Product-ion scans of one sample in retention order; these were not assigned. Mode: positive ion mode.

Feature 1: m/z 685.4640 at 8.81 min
{"peak_list": {"72.083": 19,"86.100": 100,"154.158": 7,"183.118": 16,"185.170": 14,"199.187": 75,"200.189": 31,"201.131": 67,"202.129": 16,"212.093": 9,"213.166": 22,"215.108": 25,"227.182": 85,"228.189": 9,"229.128": 30,"267.244": 23,"268.251": 8,"279.178": 8,"295.248": 9,"300.188": 26,"321.993": 9,"328.186": 24,"328.210": 7,"342.209": 12,"343.214": 6,"387.215": 7,"395.265": 10,"448.144": 12}}

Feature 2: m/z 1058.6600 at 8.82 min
{"peak_list": {"391.275": 1,"463.267": 1,"481.268": 1,"574.210": 1,"586.209": 1,"594.367": 2,"600.235": 1,"671.460": 1,"707.446": 4,"708.446": 1,"716.476": 1,"742.481": 3,"743.486": 1,"814.476": 5,"815.480": 2,"832.486": 2,"945.573": 4,"946.573": 3,"986.663": 2,"1030.656": 1,"1058.660": 100}}

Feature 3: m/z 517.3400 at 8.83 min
{"peak_list": {"72.084": 8,"84.050": 14,"86.101": 100,"87.101": 7,"102.059": 21,"119.091": 7,"132.108": 10,"154.162": 6,"155.145": 7,"163.155": 6,"166.088": 6,"199.189": 29,"201.122": 20,"201.136": 13,"205.199": 9,"215.111": 16,"223.176": 35,"224.179": 9,"240.210": 16,"296.203": 15,"328.200": 7,"332.207": 7,"342.216": 8,"352.229": 6,"465.262": 9,"473.374": 7,"474.349": 7,"517.344": 10}}

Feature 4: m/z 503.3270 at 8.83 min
{"peak_list": {"81.034": 6,"84.049": 5,"109.102": 5,"141.983": 6,"153.059": 5,"165.056": 11,"173.146": 5,"200.107": 5,"214.057": 5,"225.137": 6,"237.814": 6,"254.180": 5,"266.979": 12,"267.139": 28,"272.136": 5,"283.282": 7,"287.046": 5,"361.032": 7,"361.226": 5,"389.256": 35,"390.095": 5,"441.284": 7,"441.327": 27,"446.124": 6,"458.209": 8,"460.334": 6,"467.307": 9,"503.321": 100}}

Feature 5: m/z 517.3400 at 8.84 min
{"peak_list": {"79.061": 5,"84.048": 7,"86.101": 100,"93.074": 5,"102.057": 10,"132.108": 6,"141.110": 10,"154.162": 10,"155.147": 8,"164.177": 9,"183.082": 8,"185.168": 11,"199.192": 24,"201.119": 14,"201.137": 9,"223.177": 20,"225.131": 6,"256.171": 8,"277.112": 10,"322.143": 6,"350.971": 6,"358.733": 6,"465.253": 10,"471.161": 6,"473.351": 12,"474.364": 7,"475.328": 15,"517.342": 13}}

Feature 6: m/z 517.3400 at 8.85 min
{"peak_list": {"84.050": 30,"86.100": 100,"102.056": 18,"117.106": 12,"132.107": 16,"148.033": 15,"152.155": 12,"156.107": 26,"169.066": 24,"170.119": 17,"185.163": 15,"197.134": 17,"199.191": 44,"200.173": 12,"201.133": 41,"223.179": 17,"229.144": 15,"240.199": 11,"260.199": 11,"265.103": 21,"284.151": 13,"294.156": 18,"301.118": 17,"308.089": 16,"313.147": 12,"473.351": 21,"475.318": 18,"517.339": 44}}

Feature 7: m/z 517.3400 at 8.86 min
{"peak_list": {"81.073": 11,"86.100": 43,"102.062": 15,"105.068": 17,"132.093": 13,"132.110": 12,"147.081": 10,"155.150": 11,"163.151": 11,"180.072": 14,"183.122": 10,"199.086": 10,"199.188": 21,"201.134": 20,"202.135": 11,"211.153": 23,"223.172": 26,"238.142": 10,"249.126": 14,"270.223": 13,"295.245": 12,"342.228": 10,"350.095": 16,"388.105": 9,"441.313": 11,"474.366": 12,"476.799": 17,"517.338": 100}}

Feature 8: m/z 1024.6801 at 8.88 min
{"peak_list": {"86.101": 90,"132.107": 18,"199.185": 50,"200.174": 18,"201.128": 38,"209.194": 19,"217.088": 30,"227.182": 76,"229.126": 30,"245.196": 52,"283.205": 16,"310.227": 24,"312.162": 62,"313.164": 17,"328.226": 24,"330.174": 83,"338.240": 83,"342.216": 29,"356.250": 74,"397.257": 38,"415.259": 20,"425.253": 32,"443.261": 100,"444.263": 22,"451.328": 19,"469.335": 28,"556.356": 21,"687.442": 56}}

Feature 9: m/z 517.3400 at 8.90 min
{"peak_list": {"84.050": 9,"84.086": 12,"86.101": 41,"152.147": 6,"156.103": 12,"188.089": 7,"199.182": 6,"201.129": 6,"209.098": 11,"223.185": 15,"254.129": 11,"269.927": 6,"291.123": 6,"295.192": 8,"324.170": 6,"326.245": 6,"365.974": 7,"375.271": 7,"410.958": 6,"432.095": 8,"443.350": 32,"473.083": 6,"473.352": 47,"474.344": 10,"475.368": 9,"487.332": 25,"492.303": 8,"517.341": 100}}

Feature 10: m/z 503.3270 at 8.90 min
{"peak_list": {"93.075": 11,"95.055": 8,"127.077": 8,"129.077": 13,"132.093": 7,"159.092": 8,"163.077": 6,"168.080": 12,"173.135": 8,"183.139": 6,"222.947": 8,"224.157": 6,"224.973": 7,"255.284": 9,"264.285": 8,"265.084": 11,"278.216": 9,"335.701": 6,"389.255": 64,"390.087": 9,"390.259": 10,"420.222": 6,"441.335": 6,"442.326": 11,"454.035": 7,"485.316": 6,"486.307": 15,"503.324": 100}}

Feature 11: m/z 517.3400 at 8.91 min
{"peak_list": {"86.099": 63,"88.044": 10,"116.057": 7,"129.072": 17,"130.085": 7,"223.208": 7,"227.166": 7,"240.120": 9,"256.187": 6,"264.280": 9,"286.148": 18,"352.236": 9,"353.190": 6,"362.090": 10,"370.241": 7,"375.221": 11,"375.268": 8,"392.107": 9,"413.988": 7,"441.315": 19,"443.338": 27,"457.804": 7,"465.241": 12,"473.353": 68,"473.489": 10,"474.366": 7,"479.148": 7,"517.341": 100}}

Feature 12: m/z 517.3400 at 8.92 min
{"peak_list": {"86.098": 12,"131.090": 6,"155.127": 6,"158.117": 12,"178.095": 12,"184.100": 10,"201.127": 14,"223.174": 6,"254.134": 10,"265.171": 6,"274.848": 15,"313.165": 6,"328.197": 6,"342.076": 6,"351.235": 6,"358.714": 15,"375.271": 8,"405.249": 8,"435.056": 6,"443.342": 33,"457.049": 7,"473.348": 75,"474.352": 22,"475.316": 6,"475.374": 8,"485.406": 7,"487.318": 17,"517.340": 100}}

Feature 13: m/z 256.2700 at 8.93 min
{"peak_list": {"55.059": 8,"57.074": 4,"69.074": 12,"71.050": 8,"71.086": 7,"74.063": 32,"81.071": 16,"81.083": 4,"83.052": 5,"88.081": 100,"89.081": 7,"97.105": 16,"100.079": 10,"100.113": 5,"102.095": 94,"109.104": 9,"116.066": 5,"116.111": 39,"117.117": 12,"122.945": 5,"172.177": 12,"175.154": 6,"187.202": 5,"193.097": 8,"200.913": 10,"206.035": 6,"226.072": 5,"256.268": 67}}

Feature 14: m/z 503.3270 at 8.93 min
{"peak_list": {"86.097": 25,"95.092": 9,"99.052": 7,"121.103": 7,"139.042": 8,"177.116": 7,"214.180": 7,"230.103": 26,"242.124": 7,"256.092": 8,"265.274": 6,"282.132": 11,"299.976": 11,"311.246": 9,"348.073": 7,"376.068": 32,"389.255": 29,"390.254": 17,"406.121": 8,"418.069": 7,"418.128": 17,"441.324": 59,"441.383": 13,"442.333": 45,"443.297": 8,"458.326": 7,"485.316": 18,"503.326": 100}}

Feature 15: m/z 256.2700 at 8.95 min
{"peak_list": {"69.072": 20,"70.068": 6,"70.074": 6,"71.089": 10,"72.085": 8,"74.063": 37,"81.074": 8,"82.069": 7,"83.050": 5,"83.090": 6,"86.061": 7,"88.080": 100,"91.058": 12,"94.036": 5,"95.081": 12,"95.092": 14,"97.071": 10,"97.104": 10,"102.095": 56,"114.129": 6,"116.110": 21,"117.073": 5,"117.124": 21,"130.128": 12,"141.079": 13,"184.891": 6,"240.099": 6,"256.268": 65}}

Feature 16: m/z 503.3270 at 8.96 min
{"peak_list": {"91.058": 6,"106.073": 5,"107.087": 7,"109.108": 16,"163.009": 11,"163.132": 6,"165.053": 8,"165.109": 8,"167.112": 7,"189.133": 5,"249.160": 5,"250.950": 5,"265.288": 6,"267.148": 8,"269.191": 7,"306.199": 7,"310.184": 9,"318.131": 5,"389.257": 55,"390.262": 10,"441.319": 16,"442.318": 7,"459.339": 18,"460.350": 10,"485.283": 16,"485.301": 10,"486.294": 6,"503.324": 100}}

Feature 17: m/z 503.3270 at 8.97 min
{"peak_list": {"84.085": 14,"95.092": 5,"105.028": 14,"137.066": 4,"139.020": 5,"145.103": 5,"148.134": 6,"232.112": 4,"239.069": 4,"269.094": 6,"272.144": 5,"273.159": 4,"300.941": 4,"335.243": 4,"337.067": 15,"388.057": 5,"389.251": 51,"390.256": 7,"424.316": 5,"441.317": 21,"442.313": 6,"443.112": 4,"459.341": 13,"484.116": 4,"485.324": 24,"486.303": 4,"486.361": 8,"503.331": 100}}

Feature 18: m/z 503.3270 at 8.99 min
{"peak_list": {"83.057": 8,"85.033": 5,"93.074": 4,"133.100": 8,"154.075": 6,"155.023": 6,"200.154": 4,"219.005": 5,"235.161": 10,"252.153": 6,"257.032": 4,"316.145": 5,"321.924": 4,"378.103": 4,"381.231": 5,"389.256": 28,"390.261": 7,"412.229": 5,"414.113": 6,"417.984": 7,"441.324": 7,"442.321": 10,"459.329": 13,"459.349": 13,"460.338": 11,"464.352": 4,"485.294": 5,"503.330": 100}}

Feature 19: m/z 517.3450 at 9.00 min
{"peak_list": {"84.043": 8,"86.101": 13,"140.074": 7,"147.123": 7,"172.009": 7,"181.066": 7,"196.088": 7,"197.136": 10,"201.126": 7,"202.104": 10,"215.137": 8,"231.098": 7,"260.144": 19,"267.261": 9,"320.149": 7,"326.966": 8,"350.718": 7,"361.227": 14,"412.167": 9,"429.134": 8,"439.219": 16,"441.318": 18,"443.331": 25,"444.378": 13,"457.818": 7,"473.347": 28,"474.351": 24,"517.344": 100}}

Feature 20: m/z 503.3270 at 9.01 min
{"peak_list": {"120.980": 24,"158.108": 9,"165.059": 17,"216.100": 7,"239.117": 22,"251.143": 7,"261.143": 24,"262.118": 7,"265.001": 9,"267.971": 22,"279.177": 8,"281.236": 10,"309.083": 9,"346.201": 7,"389.254": 76,"390.256": 28,"392.095": 10,"398.185": 7,"418.146": 7,"426.790": 12,"430.103": 15,"459.334": 28,"460.339": 16,"484.115": 7,"485.316": 12,"486.316": 15,"495.078": 14,"503.324": 100}}

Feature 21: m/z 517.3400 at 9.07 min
{"peak_list": {"84.049": 19,"86.101": 25,"93.074": 6,"102.059": 9,"104.056": 19,"117.066": 5,"136.076": 5,"147.084": 5,"169.101": 7,"223.211": 11,"229.054": 6,"269.194": 5,"272.133": 6,"281.062": 5,"282.190": 6,"325.257": 7,"350.042": 5,"387.230": 5,"391.065": 6,"441.328": 8,"441.721": 5,"447.314": 5,"459.809": 8,"473.350": 28,"476.815": 5,"487.329": 22,"500.396": 6,"517.346": 100}}

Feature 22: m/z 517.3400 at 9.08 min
{"peak_list": {"86.101": 16,"102.056": 28,"107.090": 7,"169.103": 6,"175.073": 16,"198.229": 4,"243.190": 4,"254.131": 8,"255.179": 8,"292.979": 7,"336.109": 4,"377.253": 10,"388.095": 5,"393.247": 7,"441.328": 15,"443.333": 14,"444.335": 6,"456.798": 14,"465.343": 5,"473.344": 29,"473.368": 14,"474.349": 5,"475.347": 12,"476.831": 5,"477.357": 5,"487.324": 10,"488.339": 4,"517.347": 100}}

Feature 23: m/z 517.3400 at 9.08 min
{"peak_list": {"74.064": 4,"85.049": 5,"98.062": 4,"108.043": 9,"154.164": 6,"167.146": 4,"177.054": 6,"199.183": 7,"235.084": 6,"254.132": 14,"255.174": 7,"264.280": 10,"310.186": 8,"311.130": 5,"328.212": 8,"344.248": 4,"370.272": 7,"375.262": 6,"391.094": 5,"441.318": 11,"443.339": 18,"460.270": 7,"473.324": 10,"473.345": 32,"474.357": 24,"486.297": 5,"489.352": 5,"517.343": 100}}

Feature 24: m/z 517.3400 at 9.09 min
{"peak_list": {"223.166": 3,"229.144": 3,"245.139": 3,"252.965": 4,"253.127": 11,"254.139": 9,"255.135": 5,"255.180": 14,"255.217": 4,"277.026": 3,"282.284": 6,"350.033": 3,"351.220": 3,"352.259": 7,"363.257": 3,"384.192": 4,"406.105": 4,"441.322": 22,"442.326": 7,"443.337": 13,"444.343": 9,"473.347": 78,"474.350": 14,"474.373": 3,"475.348": 8,"485.310": 6,"488.326": 7,"517.338": 100}}

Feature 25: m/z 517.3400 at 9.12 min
{"peak_list": {"86.099": 2,"95.085": 3,"102.060": 5,"147.081": 7,"200.199": 4,"203.137": 2,"234.153": 6,"254.136": 10,"255.135": 3,"255.181": 6,"322.240": 3,"370.281": 2,"375.282": 2,"403.275": 2,"412.207": 2,"441.328": 33,"442.339": 3,"443.335": 13,"444.335": 5,"473.354": 100,"474.355": 33,"475.372": 2,"485.321": 2,"487.330": 2,"487.362": 2,"517.341": 95}}

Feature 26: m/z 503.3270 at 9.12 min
{"peak_list": {"93.077": 11,"110.004": 11,"135.127": 12,"138.996": 18,"155.093": 31,"159.118": 11,"170.101": 14,"181.125": 12,"195.121": 28,"197.140": 12,"199.198": 14,"215.102": 13,"267.150": 30,"286.965": 24,"299.970": 18,"301.988": 20,"306.113": 13,"321.850": 11,"345.989": 15,"381.233": 29,"390.284": 18,"398.343": 13,"416.840": 14,"427.198": 12,"444.076": 13,"449.461": 34,"485.105": 25,"503.325": 100}}

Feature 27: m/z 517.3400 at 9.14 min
{"peak_list": {"86.100": 5,"89.059": 2,"102.058": 4,"114.070": 2,"147.085": 3,"227.183": 3,"254.130": 2,"255.179": 8,"256.184": 2,"267.996": 3,"294.977": 3,"351.238": 3,"373.254": 2,"376.072": 3,"390.093": 3,"390.297": 3,"441.318": 9,"441.352": 3,"443.341": 19,"444.338": 14,"473.352": 100,"474.355": 33,"475.351": 4,"487.321": 3,"517.342": 88}}

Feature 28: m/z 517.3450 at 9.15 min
{"peak_list": {"84.050": 4,"86.100": 14,"93.071": 3,"97.073": 2,"198.126": 2,"201.133": 2,"229.129": 3,"247.150": 2,"253.136": 2,"255.184": 4,"270.162": 5,"281.191": 4,"285.145": 3,"297.127": 5,"315.189": 2,"403.271": 3,"441.327": 14,"443.349": 29,"444.348": 7,"449.291": 2,"473.351": 97,"474.353": 25,"475.361": 6,"480.384": 6,"485.315": 5,"487.336": 4,"489.323": 5,"517.342": 100}}

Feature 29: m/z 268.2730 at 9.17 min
{"peak_list": {"69.074": 3,"84.084": 5,"86.100": 87,"87.104": 2,"140.108": 2,"142.130": 5,"156.147": 7,"170.153": 2,"268.271": 100}}

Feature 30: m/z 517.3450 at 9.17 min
{"peak_list": {"72.084": 4,"84.050": 7,"86.101": 17,"91.060": 7,"102.054": 4,"102.063": 4,"185.173": 9,"200.190": 5,"227.184": 7,"254.135": 14,"255.180": 11,"293.989": 3,"320.012": 6,"341.289": 3,"344.150": 7,"351.246": 5,"390.087": 5,"391.094": 5,"441.320": 13,"443.338": 28,"444.370": 6,"467.767": 4,"473.353": 49,"474.314": 5,"474.352": 24,"485.321": 4,"487.337": 6,"517.342": 100}}
